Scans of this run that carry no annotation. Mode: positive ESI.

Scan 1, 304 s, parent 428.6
301.4 21
329.4 25
329.5 22
333.4 27
347.5 39
365.5 48
375.5 41
375.5 44
379.5 21
393.5 13
393.5 100
393.5 49
410.6 23
411.5 75
411.6 32
428.6 44
428.6 33

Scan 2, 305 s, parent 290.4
84.2 11
97.1 2
101.2 10
109.2 8
111.2 7
115.2 3
127.2 16
129.2 6
139.2 7
142.2 11
144.2 6
167.3 8
169.3 32
170.2 2
185.3 9
227.4 11
273.4 6
290.4 13
290.5 100
290.5 23

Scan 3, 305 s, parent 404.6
103.1 7
139.2 5
263.4 10
291.4 12
305.4 13
309.4 12
319.4 5
323.4 22
337.4 9
341.5 12
351.5 21
351.5 11
369.4 5
369.5 36
369.5 12
387.5 12
387.5 12
404.6 29
404.6 100
404.6 40

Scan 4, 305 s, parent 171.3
55.1 12
55.1 15
67.1 13
71.1 8
79.1 27
83.1 8
83.2 30
91.1 11
93.2 86
95.1 44
107.2 59
111.2 35
117.2 9
125.2 7
135.2 100
153.2 88
171.3 5

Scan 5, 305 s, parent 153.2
55.1 15
55.1 8
67.1 25
71.1 9
79.1 37
83.1 8
83.2 15
91.1 18
93.2 96
95.1 52
107.2 63
109.2 7
111.2 22
117.2 8
125.2 6
135.2 100
153.2 69

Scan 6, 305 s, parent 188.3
79.1 7
83.2 8
93.2 31
95.1 12
107.2 23
111.2 11
135.2 57
153.2 100
171.3 41

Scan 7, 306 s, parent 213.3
71.1 24
91.1 55
93.2 11
95.1 36
97.2 5
99.1 100
105.2 5
107.2 7
117.2 5
131.2 20
135.2 25
149.2 28
159.2 6
177.3 55
195.3 28
213.3 9

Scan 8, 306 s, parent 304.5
85.1 3
101.2 13
103.1 14
109.2 7
111.2 10
121.2 12
125.2 9
127.2 32
139.2 19
165.3 12
167.3 15
169.3 20
185.3 19
251.4 5
269.4 14
304.5 47
304.5 100
304.5 17

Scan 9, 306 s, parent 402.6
87.1 30
89.1 66
103.1 100
131.2 13
133.2 51
147.2 12
175.3 8
177.3 17
235.4 7
339.5 8
349.5 10
367.5 13
385.5 8
385.6 47
386.6 8
402.6 20
402.6 22

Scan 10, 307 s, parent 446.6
173.5 26
319.4 26
333.4 30
347.5 32
351.5 22
365.4 11
365.5 54
375.5 21
379.5 27
383.5 44
393.5 63
393.5 36
397.5 23
411.5 13
411.5 100
411.6 40
429.6 39
446.6 64
446.7 65
446.7 12

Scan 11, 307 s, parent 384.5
103.1 28
303.4 46
317.4 16
321.4 29
321.5 32
331.4 50
349.4 37
349.5 100
352.5 27
366.5 39
366.5 32
367.5 28
367.5 76
368.5 31
384.5 48
384.5 73
384.6 62
384.6 30

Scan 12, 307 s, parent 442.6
331.4 22
345.4 24
345.5 30
349.4 27
349.5 25
363.5 55
363.5 40
373.5 36
377.5 25
381.5 53
391.5 50
391.5 77
395.5 27
409.5 100
409.6 94
410.6 24
427.5 61
427.6 48

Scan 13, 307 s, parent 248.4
59.1 10
120.2 100
121.2 6
163.2 4
180.3 86
191.3 8
219.3 11
233.4 4
234.3 4

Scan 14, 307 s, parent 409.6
332.4 12
346.5 18
349.5 14
364.5 15
374.5 18
375.5 18
375.5 19
377.5 36
391.5 36
392.5 32
392.6 12
393.5 19
393.5 12
409.6 100
409.6 96
409.6 23

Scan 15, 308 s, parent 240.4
59.1 100
103.2 84
147.2 14
208.3 8
223.4 13
240.3 7

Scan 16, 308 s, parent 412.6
103.1 36
127.2 18
173.5 27
197.2 21
285.4 28
303.4 24
317.4 33
331.4 51
349.5 47
359.5 52
359.5 25
377.5 23
377.5 100
377.5 30
394.5 43
395.5 82
396.5 25
412.6 73
412.6 75
412.6 31

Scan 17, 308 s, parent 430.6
289.4 24
317.4 25
331.4 10
331.4 35
335.4 13
335.4 26
349.5 51
359.5 25
367.5 25
367.5 36
377.5 20
377.5 75
381.5 24
395.5 41
395.5 100
413.6 73
430.6 33
430.6 30
430.6 48

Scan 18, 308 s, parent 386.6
277.4 35
287.4 32
291.4 47
305.4 49
305.4 34
319.4 20
323.4 60
333.4 45
333.5 45
351.5 100
351.5 73
369.5 76
369.5 37
386.5 87
386.6 29
386.6 61
386.6 57

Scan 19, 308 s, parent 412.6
103.1 22
127.2 20
197.2 17
285.4 25
313.4 28
317.4 28
331.4 54
349.5 47
359.5 45
359.5 33
377.5 15
377.5 100
377.5 35
394.5 40
395.5 97
395.6 27
396.5 26
412.6 72
412.6 100
412.6 34

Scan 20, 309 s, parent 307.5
88.2 4
230.3 4
247.4 4
247.4 8
248.3 4
262.4 4
275.4 8
275.4 23
276.4 9
289.4 4
289.4 8
290.4 7
290.4 8
307.4 22
307.5 100
307.5 25

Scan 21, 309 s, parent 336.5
85.1 3
167.2 6
232.3 6
276.4 5
277.4 10
287.4 5
305.4 13
305.5 5
318.4 6
319.4 16
319.5 5
320.4 5
336.4 5
336.5 30
336.5 48
336.5 100
336.6 13

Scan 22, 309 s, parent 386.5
173.5 36
277.4 31
287.4 32
291.4 36
305.4 61
305.4 40
319.4 32
323.4 60
333.4 50
333.5 55
351.5 100
351.5 98
369.5 90
369.5 50
386.5 60
386.6 58
386.6 62

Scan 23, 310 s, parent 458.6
319.4 10
319.4 20
347.5 28
361.5 31
365.4 10
365.5 22
379.5 23
379.5 40
389.5 27
393.5 14
393.5 25
397.5 20
397.5 23
407.5 20
407.5 72
407.6 22
411.5 12
425.5 38
425.6 100
426.6 28
443.6 32

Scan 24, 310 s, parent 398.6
103.1 23
115.2 16
275.4 28
303.4 30
317.4 49
317.5 35
331.4 19
335.4 52
345.4 38
345.5 52
363.5 73
363.5 80
366.5 29
380.5 49
381.5 73
381.5 42
398.5 68
398.6 100
398.6 39

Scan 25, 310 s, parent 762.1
127.0 7
131.3 8
132.5 8
133.1 8
138.2 22
142.2 35
144.2 9
173.5 79
173.5 19
177.3 9
186.3 15
187.3 66
202.3 14
253.4 10
255.1 10
290.5 47
301.4 13
330.5 45
331.3 10
441.6 10
492.4 12
624.4 11
684.9 10
762.1 100

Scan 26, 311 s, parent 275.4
84.1 33
86.2 100
102.2 6
113.2 4
130.2 9
146.3 83
175.3 68
184.3 6
198.3 6
212.3 7
215.4 7
257.4 30
258.4 15
275.4 43
275.4 18
275.5 4

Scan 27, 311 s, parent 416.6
87.1 8
89.1 8
103.1 100
103.2 11
147.2 13
191.3 8
235.4 8
323.5 7
335.4 8
353.5 14
363.5 9
363.5 10
381.5 15
381.5 11
399.5 9
399.6 12
416.6 19
416.7 7

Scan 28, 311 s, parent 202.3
142.2 4
143.2 10
145.2 7
160.2 100
170.2 11
202.3 16
202.4 7

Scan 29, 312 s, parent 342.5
89.1 50
133.2 35
163.2 32
201.3 33
247.3 36
261.4 54
279.4 37
289.4 53
307.4 96
307.5 35
325.5 88
342.5 59
342.5 81
342.5 100
342.5 72
342.6 63

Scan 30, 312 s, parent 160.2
51.9 3
53.5 4
55.1 4
57.5 3
59.2 3
60.5 3
69.8 3
74.1 3
78.0 3
90.2 3
91.4 4
114.1 5
117.2 9
132.2 5
138.0 3
144.2 26
145.2 25
146.8 3
146.8 5
146.9 5
148.2 3
160.2 100
160.3 11

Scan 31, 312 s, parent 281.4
56.1 6
74.1 36
81.2 6
84.1 6
84.2 7
120.2 65
180.3 100
203.3 5
221.3 14
249.4 6
263.4 6
264.4 5
281.4 6
281.4 43
281.5 16
281.5 14

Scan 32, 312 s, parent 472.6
69.1 13
87.1 27
89.1 50
99.1 20
111.2 25
133.2 38
173.5 27
331.4 10
373.5 24
377.5 8
391.5 32
409.6 25
419.5 15
419.5 36
419.6 22
437.5 25
437.6 58
437.6 21
438.6 21
455.6 33
455.7 100
456.7 14
472.7 30
472.8 53

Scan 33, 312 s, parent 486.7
139.2 12
327.6 48
347.5 24
375.5 28
389.5 42
403.5 24
407.5 51
417.5 38
417.6 40
421.5 26
425.6 30
435.5 11
435.6 59
435.6 50
453.6 17
453.6 100
453.6 43
454.6 32
471.6 42

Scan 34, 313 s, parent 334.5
133.2 1
173.5 2
176.3 2
182.3 2
190.3 1
288.5 2
303.4 3
316.5 12
317.4 2
317.5 2
317.5 2
334.5 3
334.5 1
334.5 8
334.5 100
334.6 6

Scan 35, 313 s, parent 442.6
315.4 20
343.5 32
347.4 9
347.5 27
361.5 50
371.5 21
379.5 40
389.5 14
389.5 56
389.5 20
393.5 19
407.5 29
407.5 100
407.6 34
408.5 31
425.6 68
426.6 23
442.6 52
442.6 21
442.8 12

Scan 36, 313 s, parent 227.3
107.2 86
139.2 5
153.2 34
167.2 100

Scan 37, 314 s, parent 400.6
87.1 26
261.4 25
289.4 17
289.4 24
303.4 32
307.4 26
321.4 49
321.5 49
335.4 15
339.4 46
339.5 35
349.4 43
349.5 78
353.4 17
367.5 100
367.5 90
385.5 40
385.5 51
385.6 27

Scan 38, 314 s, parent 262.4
69.1 22
70.1 12
86.2 20
87.2 11
149.2 18
150.2 19
168.2 6
174.3 9
175.2 9
200.3 11
202.3 11
203.3 33
217.3 12
217.3 8
218.3 100
220.3 14
221.3 44
235.4 37

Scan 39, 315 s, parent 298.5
87.1 7
99.1 14
170.3 7
184.3 17
210.4 10
235.3 6
248.4 6
263.4 7
266.4 8
280.4 5
280.4 20
281.4 6
281.4 12
298.4 9
298.5 100
298.5 44

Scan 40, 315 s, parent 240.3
59.1 13
84.2 21
97.1 3
103.2 10
134.2 7
148.1 4
166.2 5
180.2 12
180.3 9
180.3 6
184.2 44
190.2 8
208.3 50
222.3 6
222.3 5
223.3 6
226.3 12
240.3 14
240.3 70
240.3 22
240.4 10
240.4 9
240.4 6
240.4 100

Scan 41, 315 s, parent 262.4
69.1 13
86.2 13
148.2 2
149.2 13
167.2 2
173.3 4
174.2 5
199.3 6
202.3 17
216.3 4
217.3 41
220.3 23
234.4 17
262.4 100
262.4 2

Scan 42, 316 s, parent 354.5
102.2 14
143.2 9
273.4 8
294.5 15
319.4 13
319.5 7
323.5 7
336.4 7
336.5 12
337.5 16
338.5 8
354.5 8
354.5 19
354.5 83
354.6 100
354.6 21

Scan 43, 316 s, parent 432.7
87.1 5
89.1 100
133.2 76
177.3 25
221.4 5
327.5 5
371.6 6
415.7 78
416.7 14
432.7 9

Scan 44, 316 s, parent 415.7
89.1 100
103.1 11
123.2 21
133.2 61
177.3 19
202.3 16
216.3 84
285.4 6
317.4 15
321.4 16
335.4 26
353.5 25
363.5 33
363.5 24
381.5 59
381.5 28
399.5 32
415.6 16
415.7 14

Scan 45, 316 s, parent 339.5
88.1 6
203.3 3
210.4 2
234.3 3
251.4 34
252.4 4
262.4 3
265.4 8
293.4 3
307.4 3
309.5 9
322.4 4
324.5 32
325.5 5
339.5 4
339.5 100

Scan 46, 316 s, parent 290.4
101.2 17
109.2 19
111.2 12
121.2 9
123.2 7
127.2 23
139.2 16
157.3 5
167.3 13
169.3 100
185.3 9
227.4 27
273.4 9
290.4 13
290.5 13
290.5 6

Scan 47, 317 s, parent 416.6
103.1 13
115.2 11
123.2 33
159.2 21
202.3 71
216.3 100
317.4 26
321.4 27
331.4 10
335.4 49
349.4 23
353.5 35
363.5 37
363.5 26
381.5 83
381.5 39
382.5 20
399.5 43
416.6 64

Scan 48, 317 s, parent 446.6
103.1 16
305.4 20
319.4 11
333.4 25
347.5 22
351.5 37
361.4 20
365.5 42
375.5 23
375.5 23
379.5 30
383.5 37
393.5 68
393.5 42
411.5 14
411.5 100
411.6 42
429.6 42
446.6 63
446.7 85
446.7 31

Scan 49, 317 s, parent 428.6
169.2 21
173.5 24
319.4 24
329.5 22
333.4 29
343.4 11
347.5 55
365.5 44
375.5 38
375.5 51
393.5 100
393.5 61
394.5 23
410.6 22
411.5 71
411.6 28
428.6 50
428.6 26

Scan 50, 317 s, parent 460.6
173.5 29
283.5 25
319.4 10
347.5 34
361.5 39
365.4 12
365.5 27
379.5 23
379.5 47
389.5 29
393.5 16
393.5 32
397.5 25
407.5 19
407.5 71
407.6 21
411.5 11
425.5 40
425.6 100
425.6 23
443.6 41
460.7 65
460.7 61

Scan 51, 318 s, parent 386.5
103.1 15
245.4 30
259.4 28
273.4 29
287.4 33
291.4 34
305.4 62
305.4 45
319.4 20
323.4 66
327.4 18
333.4 44
333.5 66
351.5 99
351.5 100
369.5 75
369.5 52
386.6 62
386.6 42

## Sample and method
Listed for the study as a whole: Synechococcus, environmental samples
MS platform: Orbitrap ID-X
Study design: Interlaboratory comparison of LC-MS analysis of marine dissolved organic matter and algal extracts. Samples include algal extracts (A), a mixture (M), and dilutions/mixtures thereof, with blanks and QC mixes measured in triplicate in positive mode.
Method: Orbitrap ID-X, positive mode, MS2
Extract: PPL solid-phase extraction
Title: DOM Interlab-LCMS 2021 - lab13
Repository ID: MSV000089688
